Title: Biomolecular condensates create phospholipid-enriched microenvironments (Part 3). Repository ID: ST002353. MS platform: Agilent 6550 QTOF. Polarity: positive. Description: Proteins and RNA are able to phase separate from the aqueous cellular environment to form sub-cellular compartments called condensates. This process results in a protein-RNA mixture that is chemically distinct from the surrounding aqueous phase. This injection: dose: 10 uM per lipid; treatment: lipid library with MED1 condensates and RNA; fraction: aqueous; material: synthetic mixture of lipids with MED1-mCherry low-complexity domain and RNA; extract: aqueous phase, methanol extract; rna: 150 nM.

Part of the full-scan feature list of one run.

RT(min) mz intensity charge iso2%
27.48 109.065 1.3e4 - -
27.49 255.159 2.3e4 - -
27.49 289.250 1.6e4 - -
27.52 163.076 2.3e4 - -
27.52 213.114 1.8e4 - -
27.52 259.197 1.6e4 - -
27.52 229.180 1.2e4 - -
27.52 190.108 9.8e3 - -
27.52 167.072 9.0e3 - -
27.54 223.121 1.4e4 - -
27.56 219.105 2.0e4 - -
27.57 256.192 1.4e4 - -
27.57 247.170 1.0e4 - -
27.59 177.058 9.5e3 - -
27.62 229.089 1.2e4 - -
27.62 215.163 9.3e3 - -
27.64 215.129 4.1e4 - -
27.64 239.128 2.4e4 - -
27.64 210.157 9.3e3 - -
27.64 191.144 9.1e3 - -
27.67 291.231 1.3e4 - -
27.67 223.098 1.0e4 - -
27.67 270.144 9.6e3 - -
27.69 133.051 1.2e4 - -
27.71 242.177 1.3e4 - -
27.71 232.156 1.1e4 - -
27.71 199.097 1.0e4 - -
27.72 316.084 3.5e4 - -
27.72 167.107 1.4e4 - -
27.76 346.004 4.3e4 - -
27.76 267.118 4.0e4 - -
27.76 249.215 3.5e4 - -
27.76 163.033 3.5e4 - -
27.76 296.211 3.3e4 - -
27.76 345.064 3.2e4 - -
27.76 261.103 3.1e4 - -
27.76 204.109 3.1e4 - -
27.76 107.044 3.1e4 - -
27.76 285.164 2.6e4 - -
27.76 341.192 2.2e4 - -
27.76 267.188 1.9e4 - -
27.76 270.200 1.6e4 - -
27.76 247.199 1.4e4 - -
27.76 256.185 1.4e4 - -
27.77 270.176 1.2e4 - -
27.79 316.078 3.2e4 - -
27.79 291.260 2.3e4 - -
27.79 322.232 2.3e4 - -
27.79 323.179 2.3e4 - -
27.79 183.096 2.2e4 - -
27.79 241.210 2.2e4 - -
27.79 132.060 2.0e4 - -
27.79 187.066 1.8e4 - -
27.79 310.119 1.8e4 - -
27.79 269.241 1.7e4 - -
27.79 195.132 1.7e4 - -
27.79 213.107 1.6e4 - -
27.79 155.101 1.5e4 - -
27.79 233.184 1.4e4 - -
27.79 247.088 1.4e4 - -
27.79 275.159 1.4e4 - -
27.79 282.239 1.3e4 - -
27.79 198.151 1.3e4 - -
27.79 227.123 1.3e4 - -
27.79 281.169 1.2e4 - -
27.79 123.075 1.2e4 - -
27.79 352.228 9.8e3 - -
27.81 209.148 5.1e4 - -
27.81 174.070 4.0e4 - -
27.81 177.082 3.4e4 - -
27.81 155.064 3.2e4 - -
27.81 162.094 3.1e4 - -
27.81 370.252 3.0e4 - -
27.81 331.096 2.4e4 - -
27.81 181.044 2.3e4 - -
27.81 191.100 2.2e4 - -
27.81 205.153 2.2e4 - -
27.81 187.090 2.1e4 - -
27.81 197.075 2.1e4 - -
27.81 205.080 2.1e4 - -
27.81 420.327 1.9e4 - -
27.81 207.168 1.7e4 - -
27.81 211.092 1.6e4 - -
27.81 273.214 1.3e4 - -
27.81 201.107 1.3e4 - -
27.81 179.100 1.3e4 - -
27.81 239.193 1.3e4 - -
27.81 102.086 1.2e4 - -
27.81 217.116 1.2e4 - -
27.81 314.090 1.2e4 - -
27.81 179.137 1.2e4 - -
27.81 185.148 1.1e4 - -
27.81 340.209 1.1e4 - -
27.81 270.169 1.1e4 - -
27.81 121.045 1.0e4 - -
27.81 229.174 9.0e3 - -
27.86 255.233 2.3e4 - -
27.87 223.126 1.7e4 - -
27.87 201.113 1.4e4 - -
27.87 190.108 1.0e4 - -
27.89 261.243 1.6e4 - -
27.89 313.148 9.8e3 - -
27.94 163.040 3.9e4 - -
27.94 239.128 2.5e4 - -
27.94 201.089 1.4e4 - -
27.94 233.116 1.2e4 - -
27.94 281.211 1.1e4 - -
27.95 267.231 1.1e4 - -
27.95 281.250 9.9e3 - -
27.97 227.130 1.3e4 - -
27.97 283.266 1.2e4 - -
27.97 133.051 1.1e4 - -
28.04 229.173 1.1e4 - -
28.07 219.174 3.3e4 - -
28.07 306.131 2.4e4 - -
28.07 179.144 1.3e4 - -
28.07 228.233 1.1e4 - -
28.10 99.045 1.4e4 - -
28.12 159.103 9.7e3 - -
28.14 247.206 1.5e4 - -
28.19 199.097 9.6e3 - -
28.20 227.130 1.3e4 - -
28.20 233.155 1.1e4 - -
28.20 339.225 9.7e3 - -
28.22 138.092 2.7e4 - -
28.22 229.180 1.1e4 - -
28.24 219.104 1.9e4 - -
28.24 267.232 1.0e4 - -
28.25 121.064 1.2e4 - -
28.25 449.290 1.0e4 - -
28.27 102.092 1.2e4 - -
28.27 232.156 1.2e4 - -
28.27 197.120 1.1e4 - -
28.27 275.257 1.1e4 - -
28.27 190.108 1.0e4 - -
28.27 211.205 1.0e4 - -
28.29 236.098 1.8e4 - -
28.29 259.198 1.6e4 - -
28.30 210.122 1.8e4 - -
28.32 269.175 4.2e4 - -
28.32 99.045 1.3e4 - -
28.35 279.230 1.2e4 - -
28.39 205.160 2.4e4 - -
28.39 239.128 2.3e4 - -
28.39 210.157 9.1e3 - -
28.40 95.086 2.3e4 - -
28.40 228.233 1.1e4 - -
28.42 310.126 2.1e4 - -
28.42 261.186 1.1e4 - -
28.42 122.097 9.3e3 - -
28.45 281.249 9.9e3 - -
28.47 229.088 1.1e4 - -
28.48 109.102 1.7e4 - -
28.48 190.108 1.2e4 - -
28.48 229.180 1.0e4 - -
28.48 269.209 9.7e3 - -
28.50 283.266 1.3e4 - -
28.50 143.082 1.3e4 - -
28.50 133.051 1.1e4 - -
28.52 282.245 1.5e4 - -
28.53 187.073 2.1e4 - -
28.53 223.127 1.6e4 - -
28.55 177.089 3.8e4 - -
28.55 123.081 1.5e4 - -
28.55 223.098 1.2e4 - -
28.57 132.067 2.0e4 - -
28.57 258.177 1.5e4 - -
28.57 198.158 1.3e4 - -
28.58 275.249 1.2e4 - -
28.62 247.095 1.6e4 - -
28.62 247.227 1.5e4 - -
28.62 233.116 1.1e4 - -
28.63 179.072 1.7e4 - -
28.63 211.205 9.9e3 - -
28.63 270.144 9.9e3 - -
28.67 189.089 2.9e4 - -
28.67 111.081 1.1e4 - -
28.67 279.231 1.0e4 - -
28.67 449.291 9.6e3 - -
28.80 285.171 2.6e4 - -
28.80 255.233 1.9e4 - -
28.80 210.122 1.6e4 - -
28.80 123.045 1.5e4 - -
28.80 185.155 1.3e4 - -
28.80 253.217 1.2e4 - -
28.80 268.229 1.1e4 - -
28.82 269.140 5.1e4 - -
28.82 291.197 4.7e4 1 -
28.82 263.238 4.2e4 - -
28.82 149.061 4.1e4 - -
28.82 249.222 3.5e4 - -
28.82 265.254 3.0e4 - -
28.82 383.256 2.6e4 - -
28.82 138.093 2.6e4 - -
28.82 306.131 2.3e4 - -
28.82 191.107 2.2e4 - -
28.82 181.051 2.2e4 - -
28.82 187.097 2.1e4 - -
28.82 331.102 2.1e4 - -
28.82 255.159 2.0e4 - -
28.82 335.234 1.7e4 - -
28.82 211.099 1.7e4 - -
28.82 207.175 1.5e4 - -
28.82 240.167 1.4e4 - -
28.82 239.200 1.3e4 - -
28.82 123.081 1.3e4 - -
28.82 242.177 1.2e4 - -
28.82 179.107 1.2e4 - -
28.82 273.222 1.2e4 - -
28.82 265.215 1.2e4 - -
28.83 160.062 4.9e4 - -
28.83 165.092 4.8e4 - -
28.83 115.040 4.6e4 - -
28.83 267.160 3.9e4 - -
28.83 279.193 3.9e4 - -
28.83 249.186 3.7e4 - -
28.83 177.089 3.5e4 - -
28.83 224.130 3.2e4 - -
28.83 155.071 3.2e4 - -
28.83 296.217 3.0e4 - -
28.83 163.040 3.0e4 - -
28.83 328.213 2.8e4 - -
28.83 189.089 2.8e4 - -
28.83 313.194 2.7e4 - -
28.83 137.061 2.5e4 - -
28.83 203.141 2.5e4 - -
28.83 205.087 2.4e4 - -
28.83 227.202 2.4e4 - -
28.83 163.076 2.3e4 - -
28.83 338.234 2.1e4 - -
28.83 282.280 2.0e4 - -
28.83 183.103 2.0e4 - -
28.83 283.203 2.0e4 - -
28.83 197.082 1.9e4 - -
28.83 267.195 1.9e4 - -
28.83 299.163 1.9e4 - -
28.83 199.170 1.8e4 - -
28.83 269.249 1.8e4 - -
28.83 333.169 1.6e4 - -
28.83 175.112 1.5e4 - -
28.83 259.198 1.5e4 - -
28.83 233.191 1.5e4 - -
28.83 247.094 1.5e4 - -
28.83 109.102 1.5e4 - -
28.83 289.250 1.5e4 - -
28.83 282.245 1.3e4 - -
28.83 280.165 1.3e4 - -
28.83 281.176 1.3e4 - -
28.83 253.178 1.3e4 - -
28.83 358.224 1.2e4 - -
28.83 256.192 1.2e4 - -
28.83 314.097 1.2e4 - -
28.83 266.184 1.1e4 - -
28.83 283.266 1.1e4 - -
28.83 163.112 1.1e4 - -
28.83 109.066 1.1e4 - -
28.83 228.233 1.1e4 - -
